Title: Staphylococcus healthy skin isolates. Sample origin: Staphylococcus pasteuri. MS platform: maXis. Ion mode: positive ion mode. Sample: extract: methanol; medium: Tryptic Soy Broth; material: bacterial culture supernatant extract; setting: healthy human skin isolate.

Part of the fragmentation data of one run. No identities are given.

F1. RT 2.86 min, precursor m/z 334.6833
dominant | 201.119 229.152 212.099
intermediate | 309.137 195.075 229.114 167.079 230.150 183.113 202.122

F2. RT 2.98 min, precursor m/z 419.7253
dominant | 230.112
intermediate | 231.098 365.216 245.125 217.135 399.189 183.146 213.086 116.067 337.224

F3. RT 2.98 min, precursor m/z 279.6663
dominant | 120.079 166.085 171.146 199.141
intermediate | 263.138 197.126 169.132 86.094 167.086 121.080

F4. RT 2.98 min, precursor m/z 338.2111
dominant | 116.070 237.133
intermediate | 261.133 166.059 220.105 238.134 233.137 183.145 110.070 221.108

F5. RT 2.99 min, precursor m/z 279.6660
dominant | 120.079 166.087 199.141 171.147 197.124
intermediate | 263.136 121.081 167.124 172.148 169.130

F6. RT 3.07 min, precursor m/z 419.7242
dominant | 230.111
intermediate | 231.117 183.145 213.087 245.126 253.137 365.221 217.128 230.067 229.150

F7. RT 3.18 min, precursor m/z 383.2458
dominant | 244.129 185.162 213.158
intermediate | 211.145 116.072 183.145 147.076 169.131 245.131 227.101

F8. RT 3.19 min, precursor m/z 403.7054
dominant | 245.111
intermediate | 116.069 247.142 219.144 217.132 120.079 316.167 246.113 318.172 227.100

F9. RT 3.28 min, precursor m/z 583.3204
dominant | 229.152 116.071 245.112 244.125 230.153 203.105 263.132 440.247 223.150 326.206

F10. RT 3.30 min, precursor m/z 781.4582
dominant | 229.150 215.136 245.122 230.154 342.184 514.285 213.120 595.308
intermediate | 217.075 360.195

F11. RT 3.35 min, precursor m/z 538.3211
dominant | 215.137
intermediate | 538.316 229.153 216.137 328.223
minor | 226.118 116.073 329.228 215.097 313.156

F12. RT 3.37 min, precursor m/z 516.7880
dominant | 245.112 344.181 116.069
intermediate | 246.117 171.150 229.152 229.118 345.181 455.266 217.126

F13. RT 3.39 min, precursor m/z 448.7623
dominant | 116.069 244.123 199.140 222.123
intermediate | 229.154 223.106 215.141 183.146 98.088 120.085

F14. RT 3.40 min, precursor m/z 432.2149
dominant | 120.079 223.104
intermediate | 227.101 169.094 326.170 229.153 121.084 116.073 226.109 263.136

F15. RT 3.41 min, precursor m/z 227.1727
dominant | 227.171
intermediate | 85.099 182.072 183.089

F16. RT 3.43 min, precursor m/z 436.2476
dominant | 229.148 118.084 213.161 344.183 245.124 185.158 116.068 217.130 227.101 218.136

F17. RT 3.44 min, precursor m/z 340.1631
dominant | 340.167 234.125 233.115
intermediate | 235.127 234.080 146.051 190.074 190.103 212.113 143.117

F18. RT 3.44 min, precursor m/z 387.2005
dominant | 229.098 184.074 387.202 215.139 183.089
intermediate | 230.095 370.178 132.101 385.240 185.089

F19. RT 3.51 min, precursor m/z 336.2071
dominant | 132.100 120.079 171.146 199.141 217.128
intermediate | 86.097 167.116 296.191 314.183 294.182

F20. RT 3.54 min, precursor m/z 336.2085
dominant | 132.100 120.080 171.145
intermediate | 199.137 98.063 200.141 86.093 195.112 169.133 167.120

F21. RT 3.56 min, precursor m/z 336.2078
dominant | 132.102 120.079 171.150 121.085 195.114
intermediate | 133.107 169.136 199.144 132.079 314.185

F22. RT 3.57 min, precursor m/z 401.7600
dominant | 229.151 251.150 364.231 376.200
intermediate | 261.130 230.157 252.152 183.149 116.068 234.127

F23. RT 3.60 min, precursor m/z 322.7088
dominant | 178.132 116.070 206.124 291.218
intermediate | 166.106 319.213 165.099 155.079 287.177 246.166

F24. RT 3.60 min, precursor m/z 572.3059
dominant | 229.152 230.109
intermediate | 344.158 197.091 316.164 215.140 572.307 231.118 229.120 230.156

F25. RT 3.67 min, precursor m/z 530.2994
dominant | 229.154
intermediate | 215.135 230.155 116.071 244.128 245.116 147.077 155.075 399.201 302.139

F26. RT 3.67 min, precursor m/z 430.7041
dominant | 229.150 116.070 148.064 327.168 132.091 230.152 226.123 203.120 130.044 187.108

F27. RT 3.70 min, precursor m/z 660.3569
dominant | 229.150 245.117 230.109 383.227 244.130
intermediate | 263.136 529.299 169.130 344.183 230.156

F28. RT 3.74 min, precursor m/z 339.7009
dominant | 116.070 212.117 325.203
intermediate | 280.175 195.089 213.117 223.085 86.092 224.088 185.100

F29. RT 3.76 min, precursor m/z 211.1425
dominant | 114.095 183.146 155.156 183.125 100.872

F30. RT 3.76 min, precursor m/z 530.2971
dominant | 229.152 530.296 116.072
intermediate | 273.165 155.078 230.156 383.225 169.071 215.136 229.114

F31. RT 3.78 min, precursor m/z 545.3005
dominant | 229.154 383.227 173.127 300.192 201.123
intermediate | 116.070 463.247 286.176 326.205 384.224

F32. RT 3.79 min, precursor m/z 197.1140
dominant | 169.126 123.091 149.099 84.038 141.089 155.076

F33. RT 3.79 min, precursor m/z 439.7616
dominant | 229.153 255.155
intermediate | 284.127 324.228 133.107 163.074 326.199 122.070 169.141 229.082

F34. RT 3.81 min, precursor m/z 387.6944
dominant | 172.114 319.183 347.176 200.110 106.051 212.138 101.070
intermediate | 323.168 84.045 348.181

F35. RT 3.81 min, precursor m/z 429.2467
dominant | 429.253 298.172 316.164
intermediate | 227.151 158.079 228.159 171.085 299.165 215.132 216.153

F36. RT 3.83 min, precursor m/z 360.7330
dominant | 244.128 253.223 281.221
intermediate | 227.092 169.131 179.117 154.153 244.065 135.093 226.116

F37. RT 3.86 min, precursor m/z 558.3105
dominant | 236.136 264.132 215.136 360.189
intermediate | 263.139 219.107 237.127 151.051 265.134 120.082

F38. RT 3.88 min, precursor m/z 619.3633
dominant | 344.178 229.154 213.159 245.118 351.204 312.231 379.200 455.258 230.109 345.177

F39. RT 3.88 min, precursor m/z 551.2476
dominant | 551.247 230.114 229.153 116.070 326.206 215.134 235.144 337.216 360.188
intermediate | 174.129

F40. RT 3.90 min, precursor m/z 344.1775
dominant | 172.114 319.180 130.052
intermediate | 201.138 229.153 200.104 244.128 173.110 167.121 213.117

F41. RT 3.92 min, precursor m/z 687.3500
dominant | 341.179 687.352 244.127
intermediate | 342.183 229.155 347.176 319.183 172.113 230.112 263.135

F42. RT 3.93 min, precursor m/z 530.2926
dominant | 229.150 530.297 302.155
intermediate | 230.162 326.187 166.085 380.159 284.141 317.129 200.155

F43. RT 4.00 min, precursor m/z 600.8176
dominant | 229.155 383.232 411.220 245.122 376.221 286.173 575.287
intermediate | 263.138 344.165 393.139

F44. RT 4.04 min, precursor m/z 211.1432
dominant | 211.140
intermediate | 183.150 182.117 138.107 98.055 209.165 149.060 152.096 154.103
minor | 195.122

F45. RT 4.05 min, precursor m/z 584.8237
dominant | 230.112 303.199
intermediate | 331.193 227.101 252.136 245.126 344.168 229.141 231.116 199.104

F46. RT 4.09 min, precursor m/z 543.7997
dominant | 116.069 229.153
intermediate | 233.142 245.105 205.091 117.075 283.101 358.170 376.221 217.120

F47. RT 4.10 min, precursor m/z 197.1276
dominant | 197.124
intermediate | 100.075 169.125 123.092
minor | 114.035 150.109 180.102 178.110 152.107 125.150

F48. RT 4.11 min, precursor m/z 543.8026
dominant | 116.071 229.152
intermediate | 326.209 230.154 117.069 337.169 392.170 132.097 233.141 386.182

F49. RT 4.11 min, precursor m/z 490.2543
dominant | 229.151 132.104 215.103
intermediate | 279.090 120.083 130.108 359.170 180.134 216.097 279.155

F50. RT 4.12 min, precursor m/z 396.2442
dominant | 229.152 212.119 325.201
intermediate | 353.187 185.116 308.158 147.055 236.145 308.181 196.095

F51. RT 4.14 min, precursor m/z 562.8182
dominant | 344.185 229.151 171.147 227.104 199.151 331.201 199.103 304.200 345.178
intermediate | 245.125

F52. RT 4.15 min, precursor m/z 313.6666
dominant | 116.070 273.132 206.052 301.126 302.129
intermediate | 274.135 211.141 116.047 160.054 178.059

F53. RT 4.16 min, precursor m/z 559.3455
dominant | 229.151 303.206 204.135 331.206 559.342
intermediate | 360.189 304.211 263.135 361.189 205.143

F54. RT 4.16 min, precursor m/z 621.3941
dominant | 326.206 229.151 621.387
intermediate | 327.202 268.203 230.108 217.133 540.009 413.977 268.180

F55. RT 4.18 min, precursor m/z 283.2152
dominant | 283.217
intermediate | 265.211 105.067 165.100 239.118 267.167

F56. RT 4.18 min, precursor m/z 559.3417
dominant | 229.152 559.349 360.186 303.203 204.139
intermediate | 263.138 120.078 331.187 360.141 230.155

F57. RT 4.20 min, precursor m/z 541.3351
dominant | 116.071 541.328 229.154 261.134
intermediate | 285.192 245.107 376.223 314.190 215.135 281.117

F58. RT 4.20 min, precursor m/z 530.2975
dominant | 229.156 530.293 195.107
intermediate | 220.093 417.730 127.076 197.131 217.113 120.078 528.287

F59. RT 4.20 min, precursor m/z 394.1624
dominant | 394.160 304.131 334.144 316.142 305.132 292.129 197.124
intermediate | 167.074 346.141 317.132

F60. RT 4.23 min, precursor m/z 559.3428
dominant | 229.149 303.205 331.201 360.196 204.136 559.342 263.135
intermediate | 304.205 223.106 344.183

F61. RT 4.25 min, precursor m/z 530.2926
dominant | 229.151 528.292 507.257 299.138 302.151 225.165
intermediate | 239.149 136.080 171.097 181.080

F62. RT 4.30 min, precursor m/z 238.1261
dominant | 238.123
intermediate | 111.111 160.184 194.102 175.108 209.081
minor | 97.063

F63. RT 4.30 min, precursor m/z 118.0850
dominant | 118.086
intermediate | 117.072
minor | 117.052

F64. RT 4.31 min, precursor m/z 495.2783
dominant | 495.280 221.157 229.152 364.180
intermediate | 274.211 110.067 214.081 320.236 299.124 264.237

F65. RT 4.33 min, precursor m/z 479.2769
dominant | 229.153 331.195 303.202 399.202 230.159
intermediate | 245.126 204.137 383.230 217.139 211.179

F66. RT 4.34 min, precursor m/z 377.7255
dominant | 244.129 287.211 315.204 174.120
intermediate | 245.136 188.142 316.170 172.069 227.100 290.160

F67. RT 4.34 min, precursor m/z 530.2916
dominant | 229.156 299.140 530.287 200.068 271.144 302.152
intermediate | 86.096 272.148 230.155 203.103

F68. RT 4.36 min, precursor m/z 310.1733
dominant | 310.170 264.170
intermediate | 193.084 151.059 193.107 221.161 249.086 179.090 291.174 255.175

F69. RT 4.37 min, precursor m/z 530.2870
dominant | 229.157 530.286 245.115 116.072 307.085 302.142
intermediate | 229.118 213.174 271.137 302.100

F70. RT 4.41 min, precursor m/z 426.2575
dominant | 215.136 309.176
intermediate | 216.138 426.254 316.162 182.083 253.122 259.150 259.045 249.176

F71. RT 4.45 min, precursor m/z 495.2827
dominant | 495.283 221.163 348.224
intermediate | 320.232 165.103 321.238 231.149 477.267 232.150 203.157

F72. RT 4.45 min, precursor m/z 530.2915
dominant | 229.153
intermediate | 512.242 286.130 169.093 178.121 400.197 284.124 310.069 320.115 493.225

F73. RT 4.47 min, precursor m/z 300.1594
dominant | 244.096 300.159
intermediate | 255.192 156.070 257.042 265.243 298.241 240.980 253.131 271.207

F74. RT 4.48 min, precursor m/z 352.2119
dominant | 352.213
intermediate | 350.198 205.116 197.151 106.051 93.028 178.046 271.066 329.071 289.184

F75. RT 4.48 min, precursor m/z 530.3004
dominant | 530.293 229.159
intermediate | 284.147 86.101 193.105 127.078 132.062 169.060 110.075 117.073

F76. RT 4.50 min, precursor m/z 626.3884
dominant | 360.191 263.136
intermediate | 229.150 239.207 361.186 120.080 217.128 344.150 211.144 267.198

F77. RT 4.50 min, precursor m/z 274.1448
dominant | 101.088 159.065 169.109 186.089 203.088 215.160 228.143 163.119 177.156 231.074

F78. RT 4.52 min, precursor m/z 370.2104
dominant | 229.152 273.131 301.128 211.145 274.134 206.056
intermediate | 178.056 188.044 183.148 160.053

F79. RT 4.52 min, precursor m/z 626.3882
dominant | 360.189 626.380 263.138
intermediate | 361.195 264.141 239.213 229.147 239.178 267.199 581.265

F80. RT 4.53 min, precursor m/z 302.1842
dominant | 302.181
intermediate | 258.158 173.106 131.025 256.179 284.181 86.097 296.015 130.061 200.119

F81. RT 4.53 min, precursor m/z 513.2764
dominant | 245.113
intermediate | 213.121 376.145 146.090 223.104 295.165 342.174 312.193 239.174 358.195

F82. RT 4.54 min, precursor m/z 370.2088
dominant | 229.156 301.130 273.134 230.155
intermediate | 206.053 211.147 274.136 231.143 353.343 339.186

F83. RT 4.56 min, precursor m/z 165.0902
dominant | 165.089
intermediate | 123.041

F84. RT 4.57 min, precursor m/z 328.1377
dominant | 244.126 208.099 185.161 197.124 213.149 257.112 310.134 84.043 216.116 236.115

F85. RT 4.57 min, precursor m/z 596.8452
dominant | 344.180 455.248 229.155 583.322 267.204 345.186
intermediate | 472.270 199.108 239.212 472.298

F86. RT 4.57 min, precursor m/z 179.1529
dominant | 179.151
intermediate | 164.132 161.115 91.043

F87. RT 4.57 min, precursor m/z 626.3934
dominant | 360.188 626.393
intermediate | 239.212 252.084 623.040 263.149 604.315 213.158 362.201 475.218

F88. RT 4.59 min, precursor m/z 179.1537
dominant | 179.151
intermediate | 172.938 123.091 139.961

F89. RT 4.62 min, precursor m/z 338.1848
dominant | 338.183
intermediate | 247.129 225.165 115.058 321.178 248.135 162.104 120.062 292.027 332.152

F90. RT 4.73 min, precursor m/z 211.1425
dominant | 211.140
minor | 86.097 183.152 95.086 153.068 149.056 138.125

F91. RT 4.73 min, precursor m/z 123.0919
dominant | 123.090
intermediate | 123.046

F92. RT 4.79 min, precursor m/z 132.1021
dominant | 132.101
intermediate | 105.067

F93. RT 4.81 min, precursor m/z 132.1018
dominant | 132.099 105.033
intermediate | 86.094

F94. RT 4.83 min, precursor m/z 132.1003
dominant | 132.098 86.093
intermediate | 88.017 113.963 105.054

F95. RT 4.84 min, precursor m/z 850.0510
dominant | 808.008 850.048
intermediate | 808.999 675.979 675.885 431.949 229.149 214.005 364.144 583.967

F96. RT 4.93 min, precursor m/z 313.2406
dominant | 266.127 277.216 185.071 267.128 167.062 213.064
intermediate | 186.066 266.085 173.120 241.199

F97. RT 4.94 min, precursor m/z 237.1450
dominant | 237.144
intermediate | 181.082 148.082 219.170

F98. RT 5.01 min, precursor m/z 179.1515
dominant | 179.151
intermediate | 123.090 121.075 120.079 172.957

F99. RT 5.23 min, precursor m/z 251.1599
dominant | 251.157
intermediate | 189.162 249.124

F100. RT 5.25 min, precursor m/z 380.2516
dominant | 380.254
intermediate | 222.160 221.163 331.217 116.073 210.139 313.148 251.142 360.134 342.020

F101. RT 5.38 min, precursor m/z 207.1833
dominant | 207.180
intermediate | 179.120 179.151 128.058 151.091 152.133 151.118

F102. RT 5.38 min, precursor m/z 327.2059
dominant | 327.206
intermediate | 163.119 268.153 185.171 311.205 276.997 188.120 206.137 247.232 165.113

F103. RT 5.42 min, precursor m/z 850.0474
dominant | 807.995 850.039 675.985
intermediate | 809.020 543.961 808.942 696.002 243.948 563.957 200.975

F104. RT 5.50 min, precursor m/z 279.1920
dominant | 279.188
intermediate | 95.082 219.098 233.043 219.076 233.133 105.058 260.124

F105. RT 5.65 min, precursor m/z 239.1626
dominant | 239.164
intermediate | 133.956

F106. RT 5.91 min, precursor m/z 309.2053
dominant | 221.115 115.038
intermediate | 277.175 175.122 253.138 203.102 165.058 254.127 123.047 107.091

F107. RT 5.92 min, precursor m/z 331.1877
dominant | 235.203 134.027 238.091 162.143 271.220 98.976 224.114 247.182

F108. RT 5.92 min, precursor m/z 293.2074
dominant | 293.206
intermediate | 98.019 235.131 164.993 277.855 165.094
minor | 115.069

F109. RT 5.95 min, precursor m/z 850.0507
dominant | 808.004 850.040 809.003 543.949
intermediate | 245.943 317.936 563.971 256.961 655.961 197.138

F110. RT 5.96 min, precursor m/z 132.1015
dominant | 132.100
intermediate | 87.098 86.093 129.068

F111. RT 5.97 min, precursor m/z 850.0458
dominant | 807.998 850.037 807.934
intermediate | 675.977 319.926 563.944 809.011 257.958 328.971 524.961

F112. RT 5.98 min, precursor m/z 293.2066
dominant | 293.206 235.203 277.185 203.104
intermediate | 291.215 233.129 161.105 270.061 236.171 221.214

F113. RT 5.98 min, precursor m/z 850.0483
dominant | 808.002
intermediate | 675.968 471.956 366.890 680.852 693.987 229.153 501.223 778.695 695.983

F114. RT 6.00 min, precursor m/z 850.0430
dominant | 808.009 807.971 850.040
intermediate | 675.967 845.961 655.952 809.016 319.943 291.929 227.927

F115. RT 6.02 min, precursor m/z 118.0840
dominant | 118.086
minor | 118.370

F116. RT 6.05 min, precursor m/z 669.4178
dominant | 669.416
intermediate | 229.134 472.056 315.172 290.991 473.026 234.166 244.111 189.092 473.278

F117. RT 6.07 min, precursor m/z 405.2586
dominant | 405.260
intermediate | 208.895 177.089 197.099 219.073 130.097 211.129 276.901
minor | 197.147 403.151

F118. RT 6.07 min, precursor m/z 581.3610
dominant | 581.363
intermediate | 157.113 421.003 537.127 265.222 325.051 209.112 281.150 428.181 229.132
